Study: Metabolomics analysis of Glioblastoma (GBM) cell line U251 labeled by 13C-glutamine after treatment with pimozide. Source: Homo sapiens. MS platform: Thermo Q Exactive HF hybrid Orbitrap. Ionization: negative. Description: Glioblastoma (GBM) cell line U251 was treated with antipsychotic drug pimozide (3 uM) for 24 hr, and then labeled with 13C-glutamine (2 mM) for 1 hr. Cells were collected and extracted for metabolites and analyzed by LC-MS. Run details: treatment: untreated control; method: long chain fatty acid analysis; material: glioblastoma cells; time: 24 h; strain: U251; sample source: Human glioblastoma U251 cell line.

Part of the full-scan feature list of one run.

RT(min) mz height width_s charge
8.98 283.137 2.1e5 5 -
8.98 334.995 9.4e4 4 -
9.00 377.201 8.8e4 2 -
9.01 448.248 1.6e5 3 -
9.01 403.193 9.0e4 3 -
9.01 255.160 2.6e5 7 -
9.01 598.346 1.5e5 3 1
9.01 409.190 8.5e4 2 -
9.02 243.161 8.4e4 2 -
9.02 311.187 3.0e5 5 -
9.03 211.098 1.5e5 5 -
9.04 337.202 3.4e5 6 -
9.04 526.323 8.7e4 2 -
9.05 239.166 1.1e5 9 -
9.05 289.082 8.1e4 4 -
9.05 215.165 3.6e5 4 -
9.06 536.300 4.6e5 3 1
9.06 550.315 3.8e5 3 1
9.06 493.731 1.6e5 3 2
9.06 470.032 8.6e4 3 -
9.06 283.192 8.4e4 6 -
9.07 543.257 1.8e5 4 -
9.07 435.006 8.0e4 4 -
9.08 183.139 8.0e4 7 -
9.08 424.248 4.3e5 3 1
9.09 468.237 4.7e5 4 1
9.09 315.198 2.5e5 3 1
9.09 335.187 1.4e5 16 -
9.09 281.176 1.2e5 7 -
9.09 378.242 7.8e4 3 -
9.09 343.213 4.3e5 4 1
9.09 227.166 1.0e5 6 -
9.10 257.212 2.0e5 5 1
9.10 313.238 1.9e5 9 -
9.11 276.161 1.5e5 3 -
9.11 241.181 3.6e5 7 -
9.12 307.157 1.1e5 7 -
9.13 391.001 1.1e5 36 -
9.13 340.286 7.7e4 2 -
9.13 208.098 1.3e5 6 -
9.14 433.013 7.7e4 1 -
9.14 452.278 1.4e5 2 1
9.14 483.232 1.3e5 3 -
9.14 594.303 1.8e5 3 1
9.14 580.288 9.4e4 2 -
9.14 584.231 2.3e5 3 1
9.14 715.383 1.0e5 2 2
9.14 257.176 9.4e4 5 -
9.14 482.732 3.5e5 3 1
9.14 525.331 8.6e4 2 -
9.15 509.300 1.7e5 2 -
9.15 252.124 8.1e4 3 -
9.16 455.013 1.1e5 9 -
9.16 435.006 8.5e4 2 -
9.16 523.002 8.0e4 7 -
9.16 244.200 1.3e5 3 -
9.16 319.205 1.3e5 4 -
9.16 565.363 8.1e4 2 -
9.16 551.346 8.0e4 2 -
9.17 225.150 3.4e5 10 1
9.17 297.171 9.9e4 4 -
9.17 426.209 8.7e4 2 -
9.18 267.197 9.0e4 6 -
9.18 501.035 8.2e4 4 -
9.18 300.067 2.9e5 5 1
9.18 253.142 2.5e5 4 1
9.18 423.007 1.1e5 4 -
9.18 347.102 1.1e5 4 -
9.18 437.024 1.1e5 9 -
9.18 333.086 9.7e4 4 -
9.18 253.181 8.9e4 7 -
9.18 239.127 2.5e5 5 1
9.18 271.064 1.4e5 4 -
9.18 233.155 9.9e4 4 -
9.18 253.083 3.6e5 30 -
9.18 404.150 2.0e5 6 -
9.19 433.332 1.5e5 3 -
9.19 199.851 1.2e5 42 -
9.19 374.292 9.7e4 3 -
9.19 267.160 9.6e4 4 -
9.19 229.181 9.4e4 4 -
9.19 375.166 1.3e5 5 -
9.19 474.222 1.2e5 4 -
9.19 227.093 1.3e5 4 -
9.19 289.082 9.3e4 4 -
9.20 796.453 3.6e5 3 1
9.20 294.179 1.2e5 6 -
9.20 702.169 7.9e4 3 -
9.20 459.202 4.0e5 5 1
9.20 390.241 3.8e5 5 1
9.20 473.218 3.8e5 5 -
9.21 329.233 1.7e5 5 1
9.21 701.165 1.4e5 4 -
9.21 361.010 8.9e4 9 -
9.21 565.050 8.8e4 1 -
9.21 367.176 8.4e4 5 -
9.22 353.197 1.3e5 7 -
9.23 440.303 8.0e4 3 -
9.23 251.202 1.0e5 2 -
9.23 741.148 1.5e5 3 1
